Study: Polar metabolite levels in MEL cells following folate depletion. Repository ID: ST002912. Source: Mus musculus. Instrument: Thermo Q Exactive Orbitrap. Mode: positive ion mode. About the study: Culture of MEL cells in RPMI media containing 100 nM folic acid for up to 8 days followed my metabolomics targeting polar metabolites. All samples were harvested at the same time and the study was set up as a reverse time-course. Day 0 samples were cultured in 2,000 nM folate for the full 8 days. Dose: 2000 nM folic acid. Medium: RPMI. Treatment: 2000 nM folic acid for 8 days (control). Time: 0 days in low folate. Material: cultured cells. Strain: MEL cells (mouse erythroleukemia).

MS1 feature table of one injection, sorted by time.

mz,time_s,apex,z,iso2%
285.180,609,7.1e4,-,-
388.253,609,6.8e4,-,-
344.227,609,6.6e4,-,-
267.195,609,6.4e4,-,-
266.114,609,6.2e4,-,-
328.125,609,6.2e4,-,-
522.136,610,4.8e5,1,-
284.052,610,2.3e5,-,-
250.092,611,5.0e5,-,-
194.117,611,3.4e5,-,-
399.250,611,2.9e5,1,-
183.990,611,1.9e5,-,-
247.048,611,1.3e5,-,-
511.096,611,1.3e5,-,-
291.129,611,1.2e5,-,-
184.043,611,1.2e5,-,-
344.206,611,9.5e4,-,-
371.326,611,8.3e4,-,-
532.384,611,7.7e4,-,-
460.269,611,7.3e4,-,-
531.136,611,7.2e4,-,-
377.026,611,7.0e4,-,-
492.034,611,6.9e4,-,-
322.017,611,6.9e4,-,-
361.051,613,3.7e5,1,-
130.159,613,3.5e5,-,-
249.063,613,2.7e5,-,-
814.237,613,2.2e5,-,-
746.384,613,1.9e5,-,-
172.072,613,1.8e5,-,-
184.090,613,1.6e5,-,-
337.040,613,1.2e5,-,-
241.154,613,1.1e5,-,-
316.062,613,1.1e5,-,-
353.120,613,1.0e5,-,-
273.119,613,1.0e5,-,-
280.162,613,8.9e4,-,-
544.117,613,7.3e4,-,-
308.185,613,6.5e4,-,-
154.044,616,3.9e5,-,-
428.178,616,3.4e5,1,-
310.112,616,2.9e5,1,-
226.180,616,2.4e5,-,-
256.094,616,2.1e5,-,-
214.180,616,2.0e5,-,-
791.153,616,2.0e5,-,-
325.043,616,1.8e5,-,-
181.083,616,1.8e5,-,-
229.199,616,1.4e5,-,-
150.112,616,1.0e5,-,-
70.065,616,1.0e5,-,-
426.047,616,8.5e4,-,-
102.091,616,7.8e4,-,-
345.140,616,7.8e4,-,-
272.112,616,7.4e4,-,-
302.123,616,7.3e4,-,-
616.074,616,7.1e4,-,-
356.279,616,6.5e4,-,-
301.147,617,7.2e4,-,-
422.035,618,7.8e5,1,-
405.009,618,7.4e5,1,2
166.071,618,6.9e5,-,-
239.139,618,5.6e5,-,-
149.023,618,5.2e5,-,-
296.064,618,4.9e5,1,-
340.027,618,4.7e5,-,-
144.065,618,3.8e5,-,-
168.065,618,3.2e5,-,-
755.141,618,3.1e5,-,-
279.159,618,2.7e5,-,-
292.102,618,2.2e5,-,-
572.067,618,2.0e5,-,-
950.475,618,1.9e5,-,-
637.136,618,1.5e5,-,-
168.138,618,1.5e5,-,-
112.050,618,1.5e5,-,-
126.055,618,1.3e5,-,-
343.123,618,1.3e5,-,-
255.046,618,1.2e5,-,-
184.158,618,1.2e5,-,-
708.511,618,1.1e5,-,-
251.166,618,8.7e4,-,-
252.108,618,8.3e4,-,-
282.118,618,8.2e4,-,-
86.060,618,7.9e4,-,-
330.263,618,7.8e4,-,-
526.431,618,7.3e4,-,-
142.086,618,6.8e4,-,-
275.052,618,6.7e4,-,-
274.092,619,2.3e5,1,-
205.082,620,3.5e5,-,-
646.038,620,2.4e5,-,-
158.154,620,2.0e5,-,-
652.052,620,1.9e5,-,-
103.955,620,1.5e5,-,-
204.082,620,8.7e4,-,-
254.175,620,7.9e4,-,-
246.110,620,7.3e4,-,-
171.005,623,5.6e5,-,-
199.180,623,1.8e5,-,-
188.032,623,1.6e5,-,-
124.087,623,1.6e5,-,-
192.987,623,1.4e5,-,-
746.603,623,1.3e5,-,-
70.065,623,1.2e5,-,-
252.144,623,9.1e4,-,-
228.232,623,8.9e4,-,-
285.199,623,8.4e4,1,-
332.156,623,7.6e4,-,-
482.405,623,7.4e4,-,-
376.053,623,6.7e4,-,-
456.200,623,6.6e4,-,-
388.181,624,1.1e5,1,-
191.066,625,3.6e5,-,-
173.021,625,9.6e4,-,-
158.117,625,7.4e4,-,-
407.096,626,8.1e4,-,-
868.137,627,3.5e5,1,-
282.034,627,2.5e5,-,-
492.008,627,2.4e5,1,-
409.138,627,2.1e5,1,-
244.190,627,2.0e5,-,-
513.977,627,1.3e5,-,-
105.954,627,1.0e5,-,-
228.123,627,8.9e4,-,-
361.135,627,7.5e4,-,-
358.979,627,7.3e4,-,-
325.112,627,7.2e4,-,-
582.272,627,7.2e4,-,-
131.118,627,6.2e4,-,-
276.119,629,8.2e5,1,-
190.107,629,4.7e5,-,-
192.050,629,4.7e5,-,-
258.662,629,1.9e5,2,-
209.077,629,1.5e5,-,-
332.075,629,1.4e5,-,-
286.103,629,1.4e5,-,-
184.085,629,1.4e5,-,-
239.148,629,1.3e5,-,-
372.238,629,1.3e5,-,-
568.184,629,1.3e5,-,-
89.107,629,1.2e5,-,-
475.214,629,1.2e5,-,-
346.047,629,1.2e5,-,-
148.097,629,1.1e5,-,-
950.189,629,1.1e5,-,-
708.254,629,1.0e5,-,-
275.171,629,9.8e4,-,-
212.164,629,9.2e4,-,-
730.236,629,9.0e4,-,-
493.108,629,8.9e4,-,-
387.094,629,8.9e4,-,-
240.142,629,8.9e4,-,-
381.079,629,8.9e4,-,-
442.185,629,7.6e4,-,-
259.238,629,6.5e4,-,-
303.177,631,8.2e4,-,-
298.078,631,7.4e4,-,-
210.061,632,2.8e5,-,-
204.134,632,2.6e5,-,-
297.084,632,1.2e5,-,-
262.151,632,1.0e5,-,-
232.043,632,9.2e4,-,-
158.081,632,8.1e4,-,-
347.167,632,7.9e4,-,-
232.094,632,7.6e4,-,-
246.133,632,7.3e4,-,-
214.032,632,7.3e4,-,-
174.998,632,6.9e4,-,-
114.055,632,6.2e4,-,-
241.031,634,7.2e5,-,-
137.046,634,2.4e5,-,-
235.092,634,2.3e5,-,-
231.026,634,1.5e5,-,-
245.038,634,1.3e5,-,-
234.144,634,1.0e5,-,-
210.007,634,8.8e4,-,-
236.998,634,8.6e4,-,-
251.041,634,7.4e4,-,-
263.013,634,7.4e4,-,-
271.027,635,1.1e5,-,-
232.140,636,3.3e5,-,-
409.111,636,2.3e5,1,-
371.036,636,1.5e5,-,-
289.161,636,1.4e5,-,-
350.057,636,1.3e5,1,7
251.034,636,1.3e5,-,-
198.112,636,7.9e4,-,-
288.071,636,7.7e4,-,-
171.185,636,7.3e4,-,-
187.071,639,2.7e5,-,-
208.044,639,1.7e5,-,-
261.155,639,1.5e5,-,-
255.008,639,1.4e5,-,-
288.119,639,9.8e4,-,-
228.018,639,9.3e4,-,-
253.008,639,9.1e4,-,-
245.233,639,6.7e4,-,-
156.987,639,6.4e4,-,-
461.199,640,1.1e5,1,-
338.076,641,6.1e5,1,-
262.103,641,5.7e5,1,-
237.108,641,4.9e5,-,-
314.074,641,2.9e5,1,-
186.062,641,2.4e5,-,-
617.948,641,2.1e5,-,-
618.073,641,1.9e5,-,-
504.965,641,1.7e5,1,17
431.384,641,1.6e5,-,-
141.041,641,9.7e4,-,-
276.155,641,8.5e4,-,-
97.028,641,8.5e4,-,-
224.018,641,8.0e4,-,-
447.208,641,6.6e4,-,-
336.325,641,6.4e4,-,-
143.039,641,6.3e4,-,-
248.053,641,6.1e4,-,-
221.077,643,6.0e5,-,-
235.913,643,1.8e5,-,-
482.996,643,1.5e5,1,-
706.082,643,1.2e5,-,-
180.087,643,1.1e5,-,-
176.092,643,8.7e4,-,-
233.161,643,8.7e4,-,-
319.160,643,8.1e4,-,-
500.023,644,2.3e5,-,-
145.049,646,5.0e5,-,-
386.095,646,3.1e5,1,-
268.103,646,1.2e5,-,-
595.202,646,1.1e5,-,-
149.013,646,1.1e5,-,-
270.064,646,9.8e4,-,-
305.000,646,9.0e4,-,-
340.010,646,8.9e4,-,-
706.369,646,8.2e4,-,-
99.044,646,8.1e4,-,-
290.145,646,8.0e4,-,-
300.201,646,7.8e4,-,-
316.284,646,7.3e4,-,-
172.097,646,6.4e4,-,-
283.018,647,6.9e5,-,-
278.063,648,3.5e5,-,-
248.087,648,2.3e5,-,-
253.103,648,1.4e5,-,-
127.039,648,7.4e4,-,-
298.992,648,6.5e4,-,-
180.102,648,6.1e4,-,-
357.055,649,2.3e5,1,-
306.094,649,1.4e5,-,-
109.028,650,2.4e5,-,-
142.948,650,1.7e5,-,-
207.005,650,1.5e5,-,-
176.961,650,1.1e5,-,-
318.129,652,3.0e5,-,-
223.074,652,2.3e5,-,-
171.005,652,1.7e5,-,-
854.120,652,1.6e5,-,-
741.902,652,9.1e4,-,-
388.030,654,8.8e4,-,-
380.131,654,7.3e4,-,-
260.196,655,6.7e5,1,-
313.029,655,3.1e5,-,-
290.063,655,2.7e5,-,-
336.139,655,2.5e5,-,-
210.076,655,2.4e5,-,-
336.104,655,1.4e5,-,-
225.016,655,1.2e5,-,-
210.196,655,1.1e5,-,-
706.224,655,1.0e5,-,-
705.939,655,1.0e5,-,-
432.128,655,1.0e5,-,-
342.103,655,9.7e4,-,-
725.925,655,9.0e4,-,-
438.378,655,8.3e4,-,-
270.952,655,7.9e4,-,-
152.070,655,6.9e4,-,-
147.065,655,6.7e4,-,-
247.165,655,6.2e4,-,-
444.308,655,6.2e4,-,-
218.984,657,4.3e5,-,-
177.957,657,3.5e5,-,-
663.993,657,3.1e5,-,-
214.002,657,3.0e5,-,-
617.948,657,2.6e5,-,-
679.969,657,2.2e5,-,-
136.931,657,1.9e5,-,-
255.028,657,1.7e5,-,-
184.065,657,1.6e5,-,-
768.031,657,1.3e5,-,-
140.997,657,1.3e5,-,-
203.006,657,1.2e5,-,-
277.199,657,1.2e5,-,-
214.099,657,1.1e5,-,-
790.000,657,9.9e4,-,-
658.900,657,9.1e4,-,-
608.945,657,8.6e4,-,-
563.921,657,7.3e4,-,-
746.604,657,7.2e4,-,-
225.071,657,6.7e4,-,-
338.341,658,8.4e5,1,-
389.129,658,7.9e4,-,-
139.018,659,7.7e5,-,-
601.951,659,6.0e5,1,-
551.952,659,5.1e5,1,-
643.926,659,4.5e5,1,-
123.040,659,3.8e5,-,-
525.029,659,3.1e5,1,-
710.035,659,2.6e5,-,-
563.960,659,2.5e5,-,-
798.042,659,2.4e5,-,-
553.060,659,2.4e5,-,-
567.969,659,2.3e5,-,-
308.073,659,1.6e5,-,-
726.011,659,1.6e5,-,-
549.941,659,1.5e5,-,-
649.971,659,1.4e5,-,-
82.014,659,1.3e5,-,-
130.933,659,1.3e5,-,-
198.097,659,1.2e5,-,-
126.999,659,1.2e5,-,-
820.012,659,1.2e5,-,-
195.968,659,1.1e5,-,-
393.290,659,1.0e5,-,-
301.070,659,9.6e4,-,-
508.307,659,9.3e4,-,-
447.066,659,9.2e4,-,-
182.024,659,8.9e4,-,-
465.982,659,8.7e4,-,-
301.168,659,7.8e4,-,-
442.085,659,7.7e4,-,-
153.993,659,7.6e4,-,-
663.452,659,7.4e4,-,-
526.976,659,7.3e4,-,-
761.585,659,7.3e4,-,-
213.094,659,7.0e4,-,-
732.551,659,6.6e4,-,-
256.094,659,6.4e4,-,-
508.033,662,7.6e5,-,-
507.963,662,4.2e5,-,-
567.931,662,2.9e5,-,-
260.044,662,2.9e5,-,-
444.101,662,2.2e5,-,-
935.032,662,1.7e5,-,-
219.005,662,1.7e5,-,-
184.065,662,1.6e5,-,-
370.020,662,1.3e5,-,-
112.967,662,1.3e5,-,-
245.076,662,1.1e5,-,-
293.991,662,1.1e5,-,-
318.081,662,1.0e5,-,-
426.047,662,1.0e5,-,-
611.976,662,1.0e5,-,-
786.598,662,9.4e4,-,-
97.027,662,8.1e4,-,-
313.175,662,7.5e4,-,-
262.139,662,7.4e4,-,-
279.093,662,7.3e4,-,-
277.179,662,7.0e4,-,-
507.689,662,7.0e4,-,-
347.085,662,6.9e4,-,-
349.197,662,6.5e4,-,-
291.047,663,4.1e5,-,-
533.999,663,9.8e4,-,-
194.084,664,3.8e5,-,-
617.821,664,1.9e5,-,-
230.065,664,1.4e5,-,-
794.058,664,1.0e5,-,-
370.097,664,6.5e4,-,-
228.195,666,8.2e5,-,-
237.015,666,2.4e5,-,-
304.161,666,1.9e5,-,-
276.155,666,1.8e5,-,-
463.097,666,1.2e5,-,-
151.096,666,1.1e5,-,-
155.106,666,1.0e5,-,-
138.055,666,6.6e4,-,-
346.124,667,4.7e5,1,-
426.090,667,7.3e4,-,-
205.082,668,6.0e5,-,-
423.117,668,1.8e5,1,-
450.018,668,1.6e5,-,-
309.045,668,1.0e5,-,-
605.008,668,9.9e4,-,-
347.167,668,9.0e4,-,-
177.087,668,7.2e4,-,-
254.175,668,6.9e4,-,-
195.977,671,2.6e5,-,-
176.037,671,2.4e5,-,-
384.403,671,1.7e5,-,-
178.950,671,8.6e4,-,-
589.044,673,4.5e5,1,-
441.110,673,2.6e5,-,-
567.061,673,2.3e5,-,-
97.029,673,1.4e5,-,-
426.991,673,1.3e5,-,-
708.512,673,8.2e4,-,-
200.128,673,6.9e4,-,-
209.077,673,6.5e4,-,-
120.065,673,6.1e4,-,-
372.544,675,4.6e5,2,-
